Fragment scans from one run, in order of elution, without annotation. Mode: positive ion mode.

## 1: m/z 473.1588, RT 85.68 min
100.112 (3) / 103.075 (10) / 116.968 (18) / 123.042 (5) / 137.057 (3) / 195.036 (100) / 197.079 (3) / 209.079 (4) / 237.083 (38) / 255.121 (8) / 267.121 (6) / 296.946 (4) / 325.164 (3) / 341.157 (4) / 361.157 (8) / 399.201 (4) / 417.219 (17)

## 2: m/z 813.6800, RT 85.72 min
183.995 (100) / 628.583 (25) / 673.726 (5) / 728.726 (4) / 753.420 (7) / 754.574 (11) / 755.656 (6) / 756.651 (7) / 771.648 (4) / 795.654 (44) / 796.726 (4)

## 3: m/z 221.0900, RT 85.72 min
102.953 (5) / 104.968 (11) / 116.968 (9) / 118.984 (100) / 133.000 (5) / 161.031 (51) / 179.041 (18) / 221.088 (70)

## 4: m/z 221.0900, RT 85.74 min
97.093 (4) / 109.148 (7) / 111.138 (4) / 121.122 (9) / 123.155 (17) / 125.090 (4) / 133.107 (4) / 135.029 (4) / 139.117 (3) / 147.048 (4) / 149.060 (9) / 151.043 (8) / 161.046 (41) / 161.969 (3) / 163.083 (31) / 165.175 (12) / 175.170 (27) / 176.995 (10) / 179.002 (22) / 179.879 (3) / 185.006 (9) / 193.128 (14) / 203.077 (100) / 203.910 (6)

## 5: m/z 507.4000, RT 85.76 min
123.097 (3) / 193.108 (3) / 253.092 (5) / 321.229 (7) / 337.105 (4) / 361.366 (4) / 377.264 (5) / 393.304 (4) / 407.405 (5) / 431.357 (3) / 433.392 (5) / 436.392 (3) / 445.423 (7) / 447.233 (27) / 448.358 (14) / 449.234 (11) / 449.991 (19) / 461.406 (19) / 462.307 (69) / 463.347 (7) / 465.337 (3) / 471.478 (14) / 472.309 (3) / 488.787 (9) / 489.483 (100) / 490.495 (13) / 491.309 (4)

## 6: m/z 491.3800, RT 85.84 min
123.002 (5) / 193.098 (4) / 235.165 (4) / 251.129 (4) / 255.174 (6) / 291.152 (4) / 319.158 (4) / 329.143 (7) / 333.242 (5) / 345.120 (4) / 359.435 (3) / 361.286 (5) / 375.334 (4) / 379.386 (4) / 391.324 (5) / 392.293 (8) / 403.133 (15) / 406.263 (4) / 407.128 (7) / 415.299 (4) / 417.343 (9) / 431.287 (24) / 433.274 (13) / 434.411 (4) / 435.251 (11) / 445.392 (6) / 446.438 (4) / 447.441 (3) / 449.460 (6) / 450.089 (6) / 455.165 (11) / 457.262 (4) / 473.356 (100) / 474.365 (15) / 475.199 (4) / 482.921 (8)

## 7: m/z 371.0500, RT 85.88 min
111.071 (6) / 129.021 (19) / 147.049 (30) / 161.066 (4) / 179.128 (4) / 195.034 (25) / 203.107 (4) / 223.224 (4) / 237.196 (3) / 239.094 (4) / 241.172 (23) / 253.164 (4) / 255.181 (9) / 259.185 (93) / 260.065 (4) / 268.234 (11) / 269.073 (5) / 283.219 (8) / 287.153 (4) / 295.030 (12) / 297.165 (5) / 309.331 (3) / 310.284 (6) / 311.202 (26) / 313.108 (8) / 325.288 (5) / 329.036 (100) / 329.911 (3) / 335.266 (4) / 339.109 (3) / 352.264 (12) / 353.214 (49) / 354.183 (12) / 355.117 (42)

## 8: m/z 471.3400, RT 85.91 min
123.070 (6) / 195.156 (7) / 209.038 (19) / 235.163 (10) / 237.120 (10) / 251.165 (7) / 264.990 (10) / 267.215 (8) / 271.302 (35) / 279.215 (7) / 281.163 (15) / 283.129 (25) / 297.141 (10) / 309.146 (8) / 311.172 (8) / 313.170 (8) / 323.241 (9) / 325.270 (8) / 330.255 (17) / 331.246 (18) / 335.145 (7) / 339.257 (14) / 341.228 (18) / 354.402 (8) / 383.285 (19) / 386.169 (8) / 395.238 (9) / 397.246 (23) / 411.224 (27) / 413.309 (25) / 429.242 (6) / 437.415 (8) / 441.412 (6) / 453.328 (100) / 454.340 (25) / 463.262 (6)

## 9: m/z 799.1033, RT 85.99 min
184.098 (26) / 337.219 (7) / 411.242 (6) / 428.209 (8) / 429.177 (16) / 505.299 (8) / 525.394 (14) / 529.207 (5) / 551.533 (6) / 553.522 (8) / 587.522 (6) / 605.007 (20) / 653.519 (7) / 657.674 (13) / 667.481 (9) / 681.803 (6) / 685.132 (6) / 695.568 (9) / 710.496 (13) / 711.681 (12) / 714.387 (10) / 723.980 (6) / 727.911 (8) / 737.697 (17) / 738.702 (9) / 739.688 (100) / 740.752 (55) / 741.775 (16) / 752.985 (10) / 755.613 (27) / 756.667 (11) / 763.704 (10) / 765.703 (7) / 780.786 (41) / 781.838 (75) / 782.806 (11)

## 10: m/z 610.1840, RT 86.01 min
100.112 (7) / 149.045 (44) / 167.055 (10) / 221.084 (50) / 225.042 (7) / 239.095 (25) / 255.232 (4) / 266.999 (14) / 268.979 (4) / 281.051 (29) / 283.263 (25) / 285.010 (100) / 299.062 (43) / 311.296 (3) / 326.965 (3) / 339.040 (3) / 344.977 (14) / 355.070 (74) / 400.984 (22) / 415.036 (6) / 418.995 (12)

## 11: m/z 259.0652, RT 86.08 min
105.132 (5) / 123.135 (6) / 147.149 (8) / 149.135 (5) / 155.158 (3) / 157.032 (8) / 175.014 (5) / 182.194 (4) / 185.158 (7) / 193.187 (5) / 199.130 (29) / 200.165 (5) / 201.198 (7) / 213.264 (9) / 217.105 (100) / 217.945 (7) / 227.248 (7) / 231.203 (21) / 241.143 (75) / 242.211 (40)

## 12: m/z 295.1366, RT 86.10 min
123.125 (10) / 135.156 (4) / 149.123 (9) / 157.176 (4) / 159.186 (4) / 165.085 (4) / 179.176 (7) / 181.125 (3) / 193.208 (4) / 207.096 (8) / 220.243 (3) / 221.203 (6) / 235.083 (16) / 237.038 (100) / 237.944 (4) / 249.262 (5) / 253.150 (8) / 259.195 (12) / 267.255 (6) / 277.195 (100) / 278.246 (10)

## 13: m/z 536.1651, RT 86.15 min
100.112 (5) / 147.066 (4) / 149.045 (70) / 167.056 (15) / 221.085 (12) / 223.064 (10) / 225.044 (9) / 239.096 (6) / 261.906 (3) / 281.052 (73) / 299.062 (100) / 302.908 (3) / 320.920 (7) / 326.966 (9) / 341.019 (8) / 344.977 (34) / 358.844 (8) / 359.029 (12) / 392.850 (3) / 415.037 (16) / 417.858 (23) / 476.872 (5)

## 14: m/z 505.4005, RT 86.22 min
151.096 (4) / 174.997 (4) / 208.977 (4) / 231.124 (4) / 253.165 (5) / 256.106 (4) / 269.287 (10) / 281.004 (11) / 300.186 (4) / 305.192 (4) / 307.165 (5) / 311.167 (7) / 315.783 (3) / 321.218 (4) / 323.262 (5) / 387.267 (5) / 401.337 (3) / 411.283 (4) / 417.165 (8) / 418.043 (5) / 419.320 (3) / 423.265 (5) / 431.349 (7) / 445.278 (25) / 446.536 (8) / 447.278 (21) / 448.423 (4) / 449.504 (5) / 459.547 (4) / 461.304 (13) / 462.331 (6) / 463.314 (5) / 487.373 (100) / 488.433 (18) / 496.984 (12) / 505.401 (57)

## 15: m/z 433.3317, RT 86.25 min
85.117 (31) / 99.076 (15) / 127.064 (57) / 141.071 (67) / 148.973 (18) / 208.981 (5) / 210.997 (5) / 275.083 (100) / 275.843 (4) / 289.078 (94) / 293.150 (27) / 307.171 (22) / 319.031 (7) / 320.947 (59) / 322.051 (4) / 322.904 (37) / 345.269 (3) / 414.391 (3) / 415.413 (21) / 416.317 (6)

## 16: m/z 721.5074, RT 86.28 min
163.090 (3) / 184.073 (100) / 185.077 (14)

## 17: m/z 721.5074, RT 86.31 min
183.948 (31) / 184.962 (11) / 259.077 (8) / 385.175 (11) / 387.166 (8) / 391.408 (6) / 417.281 (15) / 443.145 (12) / 455.432 (11) / 469.291 (13) / 485.388 (11) / 493.135 (10) / 507.376 (6) / 515.274 (7) / 517.452 (14) / 519.408 (11) / 533.482 (18) / 547.521 (12) / 559.379 (7) / 573.604 (9) / 575.483 (12) / 591.410 (17) / 597.543 (23) / 603.493 (9) / 623.529 (14) / 647.550 (7) / 659.759 (6) / 661.406 (64) / 663.528 (33) / 665.649 (7) / 676.697 (7) / 678.793 (7) / 685.708 (10) / 689.655 (10) / 703.542 (100) / 704.676 (12)

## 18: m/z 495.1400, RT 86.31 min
259.065 (100) / 383.141 (7) / 439.204 (22)

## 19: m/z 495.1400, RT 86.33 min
259.043 (100) / 435.373 (5) / 439.209 (27) / 476.497 (4) / 477.462 (9)

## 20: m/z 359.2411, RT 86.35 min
101.053 (2) / 113.136 (2) / 122.992 (6) / 137.073 (5) / 171.121 (4) / 197.069 (6) / 199.087 (2) / 211.057 (14) / 227.060 (5) / 229.011 (5) / 247.308 (6) / 254.295 (3) / 255.230 (8) / 256.118 (2) / 267.070 (3) / 271.050 (12) / 283.045 (4) / 285.189 (12) / 297.218 (4) / 298.952 (20) / 301.151 (8) / 302.006 (3) / 303.139 (7) / 309.203 (3) / 313.227 (7) / 314.300 (4) / 316.304 (4) / 317.216 (13) / 318.155 (4) / 323.135 (5) / 324.207 (4) / 341.224 (44) / 342.200 (12) / 343.008 (3) / 349.697 (2) / 359.237 (100)

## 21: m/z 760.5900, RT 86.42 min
184.034 (100) / 281.018 (11) / 281.982 (7) / 283.108 (7) / 429.088 (5) / 430.257 (3) / 431.114 (6) / 503.247 (4) / 504.201 (5) / 505.190 (14) / 619.798 (5) / 700.239 (4) / 701.129 (4) / 702.369 (6) / 741.973 (4) / 742.718 (18) / 743.538 (10)

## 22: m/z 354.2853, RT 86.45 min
103.049 (100) / 175.069 (63) / 336.396 (8) / 337.228 (31)

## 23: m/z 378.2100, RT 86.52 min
97.065 (82) / 99.045 (53) / 109.102 (55) / 111.080 (42) / 113.060 (57) / 115.045 (36) / 123.080 (57) / 147.839 (31) / 163.868 (31) / 181.981 (31) / 290.251 (45) / 360.251 (100)

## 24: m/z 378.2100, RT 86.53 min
97.117 (8) / 99.063 (8) / 109.074 (5) / 113.109 (14) / 122.982 (14) / 137.073 (8) / 141.110 (5) / 151.085 (7) / 157.091 (5) / 171.186 (7) / 183.096 (7) / 233.245 (7) / 248.263 (10) / 251.250 (6) / 265.288 (5) / 276.225 (7) / 289.297 (5) / 290.299 (8) / 291.284 (4) / 293.165 (5) / 294.226 (7) / 295.271 (6) / 304.252 (5) / 315.179 (15) / 316.858 (11) / 318.117 (25) / 319.139 (26) / 320.276 (10) / 321.134 (8) / 333.306 (15) / 334.954 (9) / 336.037 (15) / 343.307 (18) / 350.286 (9) / 360.332 (100) / 361.262 (63)

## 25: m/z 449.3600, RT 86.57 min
99.052 (20) / 100.128 (13) / 123.096 (6) / 141.037 (69) / 142.063 (58) / 143.077 (12) / 149.021 (7) / 150.179 (6) / 235.189 (3) / 289.148 (39) / 290.156 (100) / 291.149 (94) / 307.341 (6) / 308.198 (27) / 309.189 (33) / 319.231 (4) / 335.314 (4) / 337.272 (3) / 347.292 (3) / 349.182 (7) / 361.393 (9) / 375.317 (7) / 387.368 (5) / 389.365 (37) / 390.388 (3) / 391.326 (9) / 403.404 (4) / 405.266 (5) / 407.372 (4) / 413.386 (9) / 414.349 (3) / 430.510 (4) / 431.429 (76) / 432.345 (14) / 433.116 (9)

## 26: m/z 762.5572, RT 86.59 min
184.013 (43) / 577.578 (4) / 607.476 (8) / 663.487 (100) / 664.476 (3) / 702.731 (4) / 744.819 (9) / 745.660 (3)

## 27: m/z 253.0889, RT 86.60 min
95.086 (4) / 100.112 (5) / 108.927 (68) / 109.101 (3) / 116.968 (7) / 126.937 (14) / 132.963 (20) / 150.974 (5) / 168.984 (100) / 179.068 (5) / 195.036 (7) / 195.101 (5) / 211.031 (22) / 217.159 (3) / 235.166 (3)

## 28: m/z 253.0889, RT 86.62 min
123.147 (6) / 168.959 (7) / 179.100 (3) / 193.081 (20) / 194.982 (20) / 197.223 (4) / 207.111 (7) / 210.230 (5) / 210.995 (100) / 217.199 (9) / 235.169 (69)

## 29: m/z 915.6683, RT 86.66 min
469.300 (100) / 470.120 (4) / 855.728 (7) / 857.273 (5) / 897.019 (5) / 897.794 (13)

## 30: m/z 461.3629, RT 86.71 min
100.112 (10) / 123.042 (5) / 137.058 (3) / 149.023 (100) / 181.084 (4) / 230.906 (3) / 255.121 (15) / 269.136 (7) / 325.759 (3) / 329.155 (4) / 387.169 (8) / 461.359 (23)

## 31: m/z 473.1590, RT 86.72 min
103.076 (13) / 104.079 (4) / 116.968 (17) / 123.041 (5) / 167.155 (3) / 181.084 (6) / 195.036 (100) / 195.100 (5) / 209.079 (6) / 211.094 (5) / 237.083 (39) / 255.120 (9) / 267.120 (10) / 281.136 (4) / 296.941 (8) / 325.165 (6) / 341.157 (7) / 361.158 (12) / 399.199 (6) / 417.218 (18)

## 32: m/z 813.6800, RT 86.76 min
183.960 (100) / 628.557 (21) / 673.614 (4) / 728.670 (3) / 739.509 (3) / 753.722 (6) / 754.601 (7) / 755.641 (8) / 756.620 (4) / 795.092 (4) / 795.851 (32) / 796.708 (5)

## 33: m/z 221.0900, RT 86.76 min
90.953 (3) / 102.953 (5) / 104.968 (12) / 116.968 (9) / 118.984 (100) / 133.000 (5) / 161.031 (47) / 179.042 (18) / 221.088 (70)

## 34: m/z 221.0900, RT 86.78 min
109.133 (5) / 123.120 (5) / 129.098 (3) / 149.056 (9) / 161.105 (39) / 163.028 (23) / 164.071 (3) / 165.016 (18) / 175.135 (11) / 177.138 (4) / 179.062 (17) / 185.052 (11) / 193.140 (13) / 203.090 (100) / 203.997 (9)

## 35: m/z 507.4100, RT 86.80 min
194.957 (3) / 223.213 (3) / 225.110 (3) / 271.154 (5) / 309.150 (4) / 319.277 (4) / 335.262 (5) / 337.306 (3) / 377.326 (3) / 391.330 (4) / 393.316 (7) / 407.378 (4) / 419.416 (5) / 429.291 (4) / 433.400 (9) / 443.831 (5) / 445.399 (5) / 447.298 (29) / 448.277 (7) / 449.243 (20) / 450.026 (16) / 461.403 (16) / 462.377 (62) / 463.348 (5) / 471.467 (13) / 488.815 (7) / 489.452 (100) / 490.405 (17) / 498.863 (4) / 507.413 (39)

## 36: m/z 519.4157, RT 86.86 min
123.113 (5) / 181.081 (4) / 255.151 (10) / 271.167 (4) / 281.087 (7) / 283.216 (5) / 295.169 (6) / 313.186 (6) / 325.176 (4) / 327.234 (10) / 347.238 (4) / 349.117 (4) / 357.128 (4) / 371.218 (5) / 387.281 (9) / 389.281 (4) / 403.378 (4) / 405.416 (4) / 407.447 (6) / 419.459 (5) / 420.420 (5) / 431.215 (16) / 434.401 (4) / 445.292 (21) / 457.480 (6) / 459.271 (26) / 460.417 (7) / 461.327 (22) / 473.465 (7) / 474.406 (4) / 475.433 (4) / 483.510 (11) / 501.421 (100) / 502.370 (19) / 503.148 (8) / 510.800 (7)

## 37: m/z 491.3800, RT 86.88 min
123.047 (4) / 213.240 (5) / 279.269 (4) / 309.335 (5) / 329.190 (8) / 349.239 (3) / 377.317 (6) / 391.304 (6) / 392.335 (9) / 403.332 (21) / 405.152 (3) / 417.415 (10) / 429.415 (4) / 431.382 (30) / 432.306 (4) / 433.272 (10) / 435.251 (16) / 445.489 (3) / 447.367 (4) / 449.542 (4) / 450.153 (10) / 455.374 (10) / 473.445 (100) / 474.385 (17)

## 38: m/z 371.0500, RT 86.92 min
101.128 (3) / 106.078 (3) / 111.124 (6) / 128.975 (28) / 147.052 (26) / 181.103 (4) / 183.098 (4) / 195.048 (28) / 203.115 (3) / 209.195 (5) / 223.149 (4) / 227.176 (4) / 237.103 (3) / 239.257 (5) / 241.134 (25) / 253.041 (5) / 255.144 (6) / 259.156 (96) / 260.147 (4) / 269.167 (4) / 283.129 (8) / 294.990 (10) / 297.231 (5) / 309.289 (3) / 311.224 (16) / 312.251 (4) / 313.241 (5) / 326.218 (4) / 328.338 (5) / 329.010 (100) / 330.012 (3) / 335.218 (3) / 352.358 (8) / 353.218 (57) / 354.270 (13) / 355.083 (49)

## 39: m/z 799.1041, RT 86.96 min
90.116 (6) / 91.944 (8) / 100.112 (9) / 106.881 (5) / 123.042 (7) / 146.982 (26) / 164.008 (10) / 181.081 (8) / 184.073 (100) / 185.076 (7) / 314.925 (11) / 316.010 (6) / 429.066 (37) / 465.198 (6) / 593.594 (12) / 651.616 (6) / 739.559 (18) / 740.565 (8) / 780.747 (8)

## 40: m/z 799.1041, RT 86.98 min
184.087 (7) / 353.134 (8) / 411.178 (11) / 429.103 (10) / 439.375 (5) / 524.460 (6) / 551.496 (6) / 571.570 (7) / 593.473 (6) / 604.936 (10) / 613.616 (8) / 635.642 (8) / 657.640 (15) / 667.445 (6) / 669.608 (10) / 674.604 (6) / 699.622 (6) / 710.922 (11) / 711.850 (12) / 724.691 (8) / 725.639 (12) / 736.829 (6) / 737.785 (8) / 738.688 (16) / 739.577 (100) / 740.590 (48) / 741.741 (8) / 753.712 (14) / 755.604 (20) / 756.671 (9) / 763.353 (7) / 765.612 (6) / 769.873 (6) / 780.629 (32) / 781.640 (81) / 782.583 (6)

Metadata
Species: Mus musculus
Mass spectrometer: LTQ Orbitrap Velos
Material: lung
Time: 4 days
Method: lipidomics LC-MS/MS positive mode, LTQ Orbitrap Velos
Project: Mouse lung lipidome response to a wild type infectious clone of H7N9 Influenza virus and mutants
